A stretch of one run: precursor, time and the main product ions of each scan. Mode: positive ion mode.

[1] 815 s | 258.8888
<mz>90.9775 135.0947 176.0658 176.0860 194.0032 217.1519 232.0807 257.1292 257.1741</mz>
<int>1000 75 75 75 87 75 71 199 75</int>

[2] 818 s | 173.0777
<mz>130.0575 173.0814</mz>
<int>178 1000</int>

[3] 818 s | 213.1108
<mz>197.1018 213.1129</mz>
<int>90 1000</int>

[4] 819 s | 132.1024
<mz>86.0980 87.0188 87.8737 106.0174 119.0206 120.0277 121.9679 132.1008</mz>
<int>983 49 40 153 81 59 200 1000</int>

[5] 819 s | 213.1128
<mz>130.0881 159.0861 170.1899 173.0902 195.0876 197.0820 213.1125</mz>
<int>56 80 69 73 87 66 1000</int>

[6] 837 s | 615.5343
<mz>158.9691 161.0180 249.9171 291.2306 313.8873 360.2969 370.2353 417.1649 420.7719 430.9454 479.8394 546.9474 547.8300 567.5707 568.5587 569.4740 611.8883 612.3327 612.4606 613.3735 613.5157 615.5314</mz>
<int>24 18 18 23 18 26 22 20 18 18 27 23 20 18 18 18 19 20 37 23 126 1000</int>

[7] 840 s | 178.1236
<mz>91.0547 119.0283 119.0497 120.0542 137.1033 137.9201 153.9370 178.1215</mz>
<int>142 93 113 105 65 93 81 1000</int>

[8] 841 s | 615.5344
<mz>148.9354 165.1247 269.2784 294.9445 305.2482 306.2521 353.1995 376.8799 417.0928 447.9839 478.9017 503.4543 517.4460 549.7899 550.6076 573.5306 594.5800 610.9634 611.4938 613.4627 613.5150 615.5309</mz>
<int>26 26 26 40 26 31 36 37 29 33 40 33 28 26 27 26 31 40 55 74 383 1000</int>

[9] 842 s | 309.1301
<mz>170.9660 172.9821 177.0040 184.8967 199.0931 211.9587 240.9045 262.9493 267.0596 268.9943 286.9767 307.1523 309.1318</mz>
<int>70 74 94 188 90 160 125 180 66 66 59 66 1000</int>

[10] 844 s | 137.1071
<mz>136.0814 136.1169 137.0727 137.1096</mz>
<int>168 336 238 1000</int>

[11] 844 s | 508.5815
<mz>83.0878 172.9832 175.0326 195.0990 254.2479 292.3005 379.2507 380.8639 411.3857 439.0591 461.1247 493.5196 506.3119 506.5287 508.5784</mz>
<int>39 28 27 42 82 48 38 31 32 27 64 32 33 615 1000</int>

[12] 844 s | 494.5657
<mz>121.1024 158.9621 162.0088 177.1692 180.9236 226.9477 230.1431 237.2229 241.0871 248.1723 258.9318 258.9481 272.9715 353.1516 379.2821 447.3658 450.8696 453.8178 464.6672 478.2137 492.5326 494.5656</mz>
<int>21 110 25 31 31 38 24 26 35 21 23 32 21 26 41 28 23 27 21 23 20 1000</int>

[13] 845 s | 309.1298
<mz>80.9479 174.0113 175.0317 176.0636 184.8891 198.9943 209.1468 215.8451 227.0676 242.9250 307.2757 309.1267</mz>
<int>152 120 76 64 120 48 92 60 100 84 136 1000</int>

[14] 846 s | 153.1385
<mz>92.8998 110.0685 138.9362 153.1374</mz>
<int>57 60 57 1000</int>

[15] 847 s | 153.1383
<mz>113.0994 124.0883 133.9329 136.0448 142.0235 153.1376</mz>
<int>50 55 83 63 88 1000</int>

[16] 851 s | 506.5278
<mz>135.0020 162.0470 166.1600 218.9166 222.9044 234.2184 236.2427 238.2522 254.2499 262.9234 282.2771 296.3357 312.3300 342.8778 346.0781 378.2699 390.4157 430.0081 503.2823 503.4521 504.3349 506.5285</mz>
<int>46 55 37 39 34 37 54 57 66 37 99 42 34 40 36 46 36 43 75 69 39 1000</int>

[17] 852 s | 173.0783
<mz>99.0975 130.0626 143.0736 145.9863 171.0446</mz>
<int>490 1000 612 531 224</int>

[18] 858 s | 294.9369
<mz>90.9778 158.9628 161.0844 190.1190 214.1159 226.9480 236.1368 236.8858 254.1520 280.1231 293.0151</mz>
<int>226 1000 50 50 77 575 86 91 77 95 77</int>

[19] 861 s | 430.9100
<mz>90.9764 157.9687 158.9646 162.0528 165.0889 174.0374 226.9261 226.9525 227.9518 252.8623 264.0477 277.1779 287.0869 294.9244 298.9829 315.1214 320.8617 345.2798 362.9296 363.9237 428.2907 429.3100</mz>
<int>198 113 347 90 239 117 86 1000 207 117 90 117 90 113 104 95 99 99 95 153 176 369</int>

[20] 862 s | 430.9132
<mz>90.9772 140.9722 157.9428 158.9647 160.0376 184.8920 220.0095 220.7839 226.9511 294.9332 320.8477 321.1496 336.1702 361.2423 363.2252 366.1510 391.0424 427.4594 428.3036 429.2674 429.3268 429.3918</mz>
<int>155 65 81 75 56 90 71 68 1000 186 93 65 47 68 99 68 71 65 109 99 137 71</int>

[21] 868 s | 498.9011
<mz>90.9761 101.0715 132.9836 159.0259 162.9946 184.9789 226.9495 230.0427 254.2456 325.2160 328.0415 331.1435 362.9270 362.9477 367.1948 404.7548 424.2367 431.9168 454.8803 464.1053 495.5725 496.5703</mz>
<int>215 178 71 83 80 92 1000 86 83 71 108 86 219 231 92 111 86 86 74 102 425 326</int>

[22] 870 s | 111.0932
<mz>78.9991 98.0059 98.0562 106.0142 111.0924</mz>
<int>112 81 51 105 1000</int>

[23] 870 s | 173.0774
<mz>90.9753 130.0623 132.1002 173.0781</mz>
<int>45 250 98 1000</int>

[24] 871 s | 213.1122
<mz>130.0872 131.0918 147.0913 167.0798 173.0950 187.0999 195.0877 197.0821 213.1117</mz>
<int>104 80 100 124 139 127 124 44 1000</int>

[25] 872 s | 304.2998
<mz>92.0564 102.0957 120.0781 162.9046 184.8922 199.1397 212.2375 237.0462 302.2701 302.3044 304.2976</mz>
<int>110 153 71 90 67 90 165 122 106 278 1000</int>

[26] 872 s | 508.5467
<mz>98.9192 107.9652 150.0213 158.9626 184.8885 218.9173 222.9733 226.9465 240.8613 241.0348 243.9410 256.2708 269.8488 284.2911 296.3267 310.0749 464.9544 480.3544 505.3137 506.4528 506.5256 508.5486</mz>
<int>20 28 23 30 28 23 29 32 28 31 20 25 20 94 23 24 24 20 37 24 178 1000</int>

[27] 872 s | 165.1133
<mz>81.0435 98.0600 108.0408 121.9640 123.0570 124.0886 125.0835 148.0772 149.0711 165.1120</mz>
<int>87 53 56 137 76 420 146 53 56 1000</int>

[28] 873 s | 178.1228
<mz>97.0782 119.0504 133.0752 136.0864 161.0735 161.9722 163.0990 178.1202</mz>
<int>54 145 47 35 37 48 39 1000</int>

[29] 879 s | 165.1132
<mz>83.0620 107.0614 119.9784 124.0370 124.0878 125.0843 148.0333 148.0876 148.1801 162.8108 162.9083 165.1122</mz>
<int>88 94 76 41 299 123 94 202 56 97 70 1000</int>

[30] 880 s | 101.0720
<mz>79.9978 83.0902 88.0047 89.0032 90.0017 98.0087 99.0061 101.0714</mz>
<int>70 24 24 193 19 291 20 1000</int>

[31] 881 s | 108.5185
<mz>80.9419 86.9799 87.0053 87.0326 87.9939 90.0118 93.0027 95.0120 95.9987 97.0095 97.0310 97.9540 98.0154 98.9510 107.0185</mz>
<int>232 214 286 143 143 152 196 259 250 455 223 223 1000 179 295</int>

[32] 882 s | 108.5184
<mz>77.9792 77.9994 79.0015 80.0530 82.0028 85.9462 86.0099 87.0055 88.0069 93.0087 96.0096 97.0133 97.9006 98.0148 98.9521 99.9481 105.0164 105.0338 106.0161</mz>
<int>64 75 81 53 103 95 75 446 72 59 323 387 47 1000 61 123 97 111 100</int>

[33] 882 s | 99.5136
<mz>87.0058 88.0062 89.0046 96.0122 97.0108 98.0095</mz>
<int>138 325 53 126 1000 117</int>

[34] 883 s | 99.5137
<mz>79.0007 87.0062 88.0062 88.9544 89.0041 90.9483 93.0022 96.0107 97.0109 98.0085</mz>
<int>86 683 494 43 124 64 47 674 1000 109</int>

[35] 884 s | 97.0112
<mz>86.0080 87.0060 90.9497 94.0130</mz>
<int>65 1000 60 48</int>

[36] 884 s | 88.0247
<mz>78.0014 86.0079</mz>
<int>716 1000</int>

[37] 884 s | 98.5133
<mz>78.0002 87.0059 88.0065 90.9499 95.0135 96.0109 97.0122</mz>
<int>49 1000 56 41 64 879 110</int>

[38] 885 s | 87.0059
<mz>84.0215 87.0022</mz>
<int>1000 654</int>

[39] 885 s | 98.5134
<mz>78.0005 87.0061 96.0111 97.0099</mz>
<int>88 1000 707 67</int>

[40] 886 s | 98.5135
<mz>78.0017 86.0086 87.0060 90.9484 95.0139 96.0106</mz>
<int>54 94 1000 51 65 788</int>

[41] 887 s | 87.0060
<mz>77.0012 78.0021 84.0164 87.0059</mz>
<int>533 565 258 1000</int>

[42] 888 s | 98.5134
<mz>78.0002 87.0060 88.0076 90.9494 95.0130 96.0108 97.0095</mz>
<int>84 1000 41 89 95 941 66</int>

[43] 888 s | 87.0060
<mz>82.9845 87.0078</mz>
<int>202 1000</int>

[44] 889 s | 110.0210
<mz>78.0011 86.0082 87.0059 96.0107 97.0117 98.0147 99.0143 99.9484 105.0155</mz>
<int>128 74 1000 620 46 115 386 47 74</int>

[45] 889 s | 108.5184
<mz>78.0004 86.0083 87.0058 95.0124 96.0105 98.0152 99.0142 105.0150</mz>
<int>102 109 1000 59 614 53 41 83</int>

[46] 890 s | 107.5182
<mz>77.0042 78.0007 84.0222 86.0081 87.0053 88.9396 88.9534 89.0512 93.0045 93.0205 95.0138 96.0106 97.9919 104.0233</mz>
<int>253 73 81 1000 95 51 95 65 61 251 534 63 40 136</int>

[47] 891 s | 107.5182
<mz>75.0111 84.0169 86.0091 87.0057 88.0247 88.9540 92.9586 93.0219 95.0130 96.0114 98.9482 102.0253 105.0204 106.0139</mz>
<int>315 106 756 130 138 146 94 748 1000 134 102 244 126 114</int>

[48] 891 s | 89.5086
<mz>78.0014 86.0077 87.0057</mz>
<int>123 110 1000</int>

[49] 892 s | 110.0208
<mz>78.0008 86.0088 87.0059 95.0129 96.0107 98.0154 99.0147 105.0145 108.0205</mz>
<int>96 69 1000 43 628 92 344 55 45</int>

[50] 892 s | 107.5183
<mz>75.0113 78.0023 82.9977 84.0164 86.0091 87.0054 88.9525 93.0235 95.0137 95.0310 97.9916 99.9470 105.0329</mz>
<int>80 91 96 207 1000 179 80 769 333 72 47 63 110</int>

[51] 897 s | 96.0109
<mz>78.0010 86.0087 87.0061 90.9498 94.0139 96.0114</mz>
<int>147 118 1000 183 64 725</int>

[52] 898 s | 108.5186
<mz>78.0012 81.9396 86.0079 87.0062 88.0062 90.9504 95.0126 96.0110 97.0121 99.9492 105.0148</mz>
<int>81 44 139 1000 40 96 76 438 54 243 48</int>

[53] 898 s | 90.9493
<mz>87.0059 90.9492</mz>
<int>1000 303</int>

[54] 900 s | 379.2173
<mz>113.9828 152.9964 153.0184 159.0118 166.0034 169.9669 183.9780 189.0075 189.8768 224.0463 227.0304 312.3534 314.2084 334.1514 336.9181 337.1850 353.3206 355.1427 355.1967 356.1973 357.2069 362.8369</mz>
<int>129 150 185 126 143 154 115 164 154 119 115 115 234 325 171 241 119 150 1000 290 220 143</int>

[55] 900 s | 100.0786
<mz>78.0018 87.0061 89.0041 90.9490 96.0109 98.0094</mz>
<int>79 1000 42 145 436 84</int>

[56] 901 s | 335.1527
<mz>81.0715 92.9646 114.0684 138.9346 172.8610 189.8739 190.8757 194.0443 206.1143 251.0746 253.0717 270.0299 288.0179 290.8861 291.8994 292.8481 301.1164 311.1754 312.1957 325.3705 333.0040 333.1398</mz>
<int>448 418 522 522 567 478 910 433 493 716 493 463 463 597 448 478 463 687 478 493 522 1000</int>

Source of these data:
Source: Mus musculus
MS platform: maXis
Preparation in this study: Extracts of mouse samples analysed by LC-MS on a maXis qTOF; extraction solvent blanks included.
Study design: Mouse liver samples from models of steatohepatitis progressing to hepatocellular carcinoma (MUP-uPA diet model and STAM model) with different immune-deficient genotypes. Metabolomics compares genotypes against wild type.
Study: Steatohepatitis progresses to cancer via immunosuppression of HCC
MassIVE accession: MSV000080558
